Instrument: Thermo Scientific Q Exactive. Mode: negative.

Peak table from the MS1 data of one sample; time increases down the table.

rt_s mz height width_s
1020 274.961 1.5e5 8
1020 362.912 1.2e5 5
1020 386.873 9.1e4 4
1020 288.896 8.8e4 6
1020 288.915 7.4e4 6
1020 444.915 7.1e4 5
1020 254.932 6.6e4 5
1020 206.911 5.1e4 5
1020 261.979 4.8e4 5
1020 89.051 4.3e4 15
1020 384.894 3.5e5 6
1020 400.925 3.3e5 5
1020 310.878 3.1e5 5
1020 458.967 2.7e5 9
1020 334.896 1.7e5 11
1020 99.038 1.5e5 5
1020 424.886 1.2e5 5
1020 400.868 1.2e5 9
1020 358.953 1.1e5 6
1020 370.899 9.9e4 6
1020 296.943 9.1e4 7
1020 468.876 8.2e4 6
1020 490.858 7.4e4 5
1020 478.912 7.2e4 6
1020 130.040 4.9e4 7
1021 144.975 3.9e5 12
1021 201.020 2.4e5 25
1021 392.881 2.2e5 7
1021 350.870 1.2e5 7
1021 179.976 1.0e5 7
1021 177.983 1.0e5 10
1021 385.954 9.3e4 6
1021 248.939 8.1e4 5
1021 416.842 7.9e4 6
1021 322.893 7.3e4 5
1021 94.030 6.5e4 38
1021 80.012 5.9e4 7
1021 369.923 5.6e4 5
1021 140.988 5.0e4 4
1021 260.999 5.0e4 5
1021 380.935 3.2e5 11
1021 346.956 2.0e5 8
1021 280.985 1.8e5 12
1021 141.966 1.7e5 5
1021 151.061 1.6e5 54
1021 271.946 6.8e4 6
1021 260.937 6.7e4 7
1021 506.889 6.3e4 6
1022 240.992 2.4e5 12
1022 482.928 2.2e5 7
1022 194.906 1.9e5 4
1022 346.938 1.8e5 9
1022 268.924 1.6e5 7
1022 158.939 1.5e5 5
1022 198.966 1.5e5 10
1022 320.914 1.3e5 10
1022 444.933 8.0e4 4
1022 272.958 6.4e4 6
1022 137.036 6.2e4 38
1022 438.907 6.0e4 3
1023 442.935 4.2e5 7
1023 408.912 2.6e5 7
1023 418.974 2.6e5 9
1023 466.896 2.2e5 7
1023 240.947 2.0e5 10
1023 556.887 1.7e5 8
1023 564.931 1.4e5 8
1023 452.902 1.4e5 6
1023 82.030 9.4e4 211
1023 654.863 9.3e4 3
1023 300.930 7.6e4 5
1023 176.044 7.5e4 8
1023 356.964 7.2e4 7
1023 572.861 6.7e4 5
1023 402.923 5.7e4 3
1023 548.900 1.7e5 7
1023 248.961 1.6e5 8
1023 474.884 1.6e5 7
1023 353.949 1.5e5 11
1023 84.991 1.4e5 2
1023 416.899 1.3e5 10
1023 306.919 1.0e5 6
1023 608.921 9.3e4 3
1023 646.934 9.2e4 6
1023 182.989 8.1e4 8
1023 498.845 6.0e4 5
1024 244.963 3.7e5 9
1024 524.938 3.5e5 12
1024 140.997 2.3e5 2
1024 222.916 1.3e5 8
1024 712.907 1.3e5 6
1024 402.917 1.1e5 8
1024 109.041 1.0e5 6
1024 690.924 8.2e4 9
1024 427.957 8.0e4 7
1024 376.907 3.4e5 11
1024 458.910 2.8e5 12
1024 131.083 2.7e5 13
1024 101.981 2.7e5 5
1024 572.918 2.6e5 8
1024 140.992 2.4e5 3
1024 141.041 2.4e5 8
1024 490.915 2.3e5 8
1024 345.962 2.1e5 8
1024 141.072 1.9e5 2
1024 462.938 1.9e5 10
1024 247.104 1.7e5 16
1024 487.001 1.4e5 4
1024 280.969 1.2e5 9
1024 388.922 1.1e5 8
1024 136.991 1.1e5 78
1024 213.086 9.1e4 9
1024 164.978 8.6e4 6
1024 370.981 8.0e4 3
1025 510.944 2.3e5 7
1025 205.974 1.6e5 10
1025 329.980 1.6e5 13
1025 428.941 1.6e5 7
1025 354.925 1.3e5 8
1025 662.852 1.1e5 6
1025 592.966 1.0e5 9
1025 174.955 8.8e4 6
1025 196.994 4.0e5 6
1025 232.979 2.0e5 7
1025 630.903 1.7e5 7
1025 500.977 1.6e5 10
1025 232.925 1.6e5 3
1025 173.957 9.0e4 9
1026 140.965 2.4e5 4
1026 96.977 1.5e5 2
1026 484.920 1.1e5 8
1026 141.235 7.9e4 9
1026 696.932 3.5e5 13
1026 156.001 2.5e5 203
1026 248.985 2.0e5 16
1026 330.964 1.9e5 9
1026 518.931 1.9e5 8
1026 227.005 1.7e5 13
1026 638.890 1.6e5 7
1026 451.975 1.5e5 8
1026 498.902 1.5e5 8
1026 365.964 1.3e5 5
1027 540.913 4.2e5 10
1027 166.994 2.7e5 15
1027 232.965 2.2e5 15
1027 569.934 2.1e5 17
1027 654.922 2.0e5 11
1027 600.934 1.9e5 7
1027 314.969 1.8e5 10
1027 756.954 1.7e5 9
1027 246.857 1.6e5 15
1027 483.937 1.6e5 5
1027 580.906 1.6e5 7
1027 728.880 1.5e5 6
1027 646.878 1.4e5 7
1027 491.953 1.3e5 9
1027 564.874 1.3e5 9
1027 510.962 1.2e5 10
1027 486.982 1.1e5 3
1027 838.957 1.0e5 7
1027 476.452 1.0e5 6
1027 470.925 1.0e5 3
1027 174.992 8.4e4 4
1028 304.940 3.2e5 14
1028 180.931 3.1e5 31
1028 674.951 2.9e5 11
1028 662.909 2.0e5 15
1028 436.928 2.0e5 7
1028 428.959 1.3e5 10
1028 720.893 1.3e5 4
1028 536.919 1.1e5 5
1028 818.927 1.1e5 4
1028 552.928 8.9e4 4
1028 884.901 8.8e4 4
1028 736.925 1.5e5 4
1028 307.003 1.4e5 4
1028 487.931 1.4e5 5
1028 328.794 1.3e5 19
1028 648.444 1.1e5 3
1028 826.914 1.1e5 3
1028 507.927 1.1e5 3
1029 565.940 2.7e5 6
1029 517.955 2.6e5 12
1029 512.958 2.2e5 16
1029 592.947 2.1e5 10
1029 650.989 1.6e5 6
1029 578.953 1.3e5 11
1029 755.978 1.2e5 8
1029 544.939 1.2e5 7
1029 492.907 1.2e5 8
1029 436.964 1.1e5 5
1029 226.028 1.1e5 6
1029 82.003 2.3e5 4
1029 137.028 1.3e5 7
1029 140.009 7.8e4 4
1030 606.942 3.0e5 11
1030 412.967 2.6e5 11
1030 532.955 2.3e5 10
1030 585.936 1.5e5 8
1030 606.999 2.2e5 8
